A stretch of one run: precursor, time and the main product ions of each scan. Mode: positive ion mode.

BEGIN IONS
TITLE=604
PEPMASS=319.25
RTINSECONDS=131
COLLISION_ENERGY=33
303.22 67
302.19 446
301.27 168
285.16 84
284.20 524
278.15 158
277.18 999
END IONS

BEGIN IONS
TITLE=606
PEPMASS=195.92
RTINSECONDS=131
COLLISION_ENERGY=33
181.75 51
178.08 70
177.07 36
163.88 999
163.08 116
END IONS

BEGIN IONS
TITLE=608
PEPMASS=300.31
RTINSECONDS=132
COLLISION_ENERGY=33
272.39 157
250.35 999
234.40 129
230.24 110
216.16 100
202.02 76
193.24 927
158.98 34
143.19 68
122.99 51
END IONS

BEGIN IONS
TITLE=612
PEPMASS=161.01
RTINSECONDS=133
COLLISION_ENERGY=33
144.02 999
END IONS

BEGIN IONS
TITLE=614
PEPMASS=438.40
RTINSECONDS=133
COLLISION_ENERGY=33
422.42 120
421.31 999
420.53 647
403.34 107
393.22 375
392.35 120
280.19 647
274.23 90
273.17 541
263.21 106
END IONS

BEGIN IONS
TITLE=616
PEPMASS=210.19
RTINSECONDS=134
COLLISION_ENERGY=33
193.01 472
192.01 999
191.10 289
END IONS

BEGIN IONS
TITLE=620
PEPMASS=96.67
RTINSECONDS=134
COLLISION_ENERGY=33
96.94 999
95.97 239
END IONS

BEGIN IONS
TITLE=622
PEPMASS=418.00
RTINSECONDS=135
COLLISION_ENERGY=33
400.19 38
399.27 64
210.05 649
209.11 999
208.01 226
193.06 44
192.10 196
191.17 258
190.01 57
150.04 34
END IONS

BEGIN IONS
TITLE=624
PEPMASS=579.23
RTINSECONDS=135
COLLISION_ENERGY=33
561.24 999
560.36 397
351.95 710
351.21 114
210.22 503
209.21 142
192.13 168
190.02 939
173.97 362
172.02 132
END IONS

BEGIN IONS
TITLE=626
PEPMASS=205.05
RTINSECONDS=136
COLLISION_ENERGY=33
188.01 999
END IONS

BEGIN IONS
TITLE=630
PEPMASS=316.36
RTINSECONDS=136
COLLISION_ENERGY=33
255.18 40
184.13 82
132.88 27
127.95 52
122.92 268
114.97 30
103.03 38
101.93 999
END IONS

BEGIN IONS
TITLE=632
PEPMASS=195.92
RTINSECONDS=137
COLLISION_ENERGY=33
181.88 47
178.98 21
178.07 32
177.08 35
163.95 999
163.17 124
END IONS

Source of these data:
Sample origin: Nicotiana tabacum
Material: leaf
Strain: White Burley
Method: LC-MS positive ion mode, Thermo LTQ
Data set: M-CMV infected Nicotiana tabacum
Accession: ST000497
